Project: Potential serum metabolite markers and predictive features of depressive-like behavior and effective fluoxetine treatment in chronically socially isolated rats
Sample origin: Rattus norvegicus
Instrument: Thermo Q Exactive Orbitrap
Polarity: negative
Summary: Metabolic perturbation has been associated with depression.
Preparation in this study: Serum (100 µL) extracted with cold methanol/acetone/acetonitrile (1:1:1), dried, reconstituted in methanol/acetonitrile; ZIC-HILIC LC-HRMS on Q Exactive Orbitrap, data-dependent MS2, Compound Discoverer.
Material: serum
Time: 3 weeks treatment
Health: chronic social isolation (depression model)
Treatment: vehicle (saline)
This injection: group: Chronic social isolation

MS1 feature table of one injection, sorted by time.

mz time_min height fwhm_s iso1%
317.0696 4.43 5.3e4 23 -
377.1454 4.43 5.0e4 17 -
733.2824 4.43 2.7e4 13 -
249.0627 4.43 2.4e4 13 -
87.0067 4.43 1.8e4 23 -
289.0871 4.43 1.7e4 13 -
392.0480 4.43 1.3e4 17 -
227.9977 4.49 3.9e5 20 10
390.0678 4.49 2.4e5 20 13
711.3004 4.49 1.1e5 20 41
246.0076 4.49 1.0e5 20 -
151.0411 4.49 9.6e4 17 -
157.0153 4.49 8.6e4 66 -
363.0491 4.49 7.9e4 20 -
335.1348 4.49 6.9e4 20 -
296.9796 4.49 4.6e4 17 -
225.9858 4.49 3.6e4 13 -
451.0547 4.49 2.3e4 13 -
236.0568 4.49 2.0e4 50 -
725.2793 4.49 1.9e4 24 -
89.0380 4.49 1.8e4 46 -
511.2548 4.49 1.7e4 37 -
69.0346 4.49 1.5e4 33 -
318.0637 4.49 1.2e4 26 -
103.0411 4.55 4.0e5 57 -
142.0521 4.55 1.7e5 33 -
176.0573 4.55 1.4e5 20 -
89.0471 4.55 8.6e4 33 -
195.8114 4.55 8.5e4 50 -
188.9505 4.55 7.5e4 53 -
209.0674 4.55 7.0e4 40 -
677.1056 4.55 6.5e4 17 -
199.8057 4.55 5.8e4 47 -
303.0178 4.55 5.1e4 20 -
199.0387 4.55 5.0e4 27 -
429.9908 4.55 4.0e4 13 -
441.0072 4.55 3.8e4 17 -
269.9609 4.55 3.2e4 33 -
365.0458 4.55 2.8e4 13 -
118.0061 4.55 1.9e4 87 -
150.0206 4.55 1.6e4 23 -
82.0303 4.55 1.5e4 33 -
91.0043 4.60 4.3e5 20 -
211.9852 4.60 7.7e4 20 -
211.9818 4.60 5.2e4 17 -
548.1443 4.60 5.1e4 17 -
407.0291 4.60 4.3e4 13 -
718.5201 4.60 4.1e4 23 -
483.1189 4.60 4.0e4 17 -
470.0695 4.60 3.4e4 27 -
611.1114 4.60 3.3e4 20 -
60.0110 4.60 3.3e4 13 -
276.0181 4.60 3.2e4 17 -
581.3323 4.60 3.1e4 23 -
794.3444 4.60 2.9e4 13 -
311.9275 4.60 2.6e4 23 -
134.0008 4.60 2.1e4 153 -
618.2231 4.60 2.0e4 30 -
301.8866 4.60 1.2e4 20 -
442.0385 4.66 5.1e5 17 19
655.0486 4.66 4.9e5 17 30
496.2737 4.66 4.1e5 27 29
388.0345 4.66 2.1e5 23 13
638.0221 4.66 1.8e5 17 20
709.2838 4.66 1.4e5 23 46
162.8401 4.66 1.3e5 23 -
399.0506 4.66 1.2e5 20 22
80.9656 4.66 8.6e4 23 -
74.6775 4.66 6.6e4 13 -
491.0802 4.66 5.0e4 20 -
677.0310 4.66 4.8e4 20 -
447.9968 4.66 4.4e4 30 -
389.0661 4.66 4.4e4 13 -
885.0848 4.66 3.7e4 13 -
360.0394 4.66 2.7e4 17 -
660.0045 4.66 2.5e4 17 -
210.9943 4.66 2.3e4 23 -
658.0126 4.66 1.9e4 13 -
91.9745 4.66 1.6e4 30 -
309.9699 4.66 1.5e4 17 -
229.9766 4.71 4.7e5 20 -
212.0136 4.71 4.4e5 20 -
132.0466 4.71 3.6e5 23 -
79.9571 4.71 2.6e5 23 -
212.0116 4.71 2.4e5 30 -
211.9894 4.71 1.8e5 23 -
160.8430 4.71 1.0e5 23 -
345.0551 4.71 7.5e4 20 -
212.0842 4.71 7.3e4 20 -
212.0196 4.71 7.0e4 23 -
327.0448 4.71 6.7e4 17 -
211.9686 4.71 6.2e4 20 -
212.0226 4.71 6.0e4 20 -
79.9552 4.71 5.9e4 23 -
445.0016 4.71 4.0e4 20 -
164.8371 4.71 3.6e4 30 -
233.0479 4.71 3.4e4 33 -
409.0235 4.71 3.2e4 27 -
278.0701 4.71 2.7e4 30 -
462.9678 4.71 2.5e4 27 -
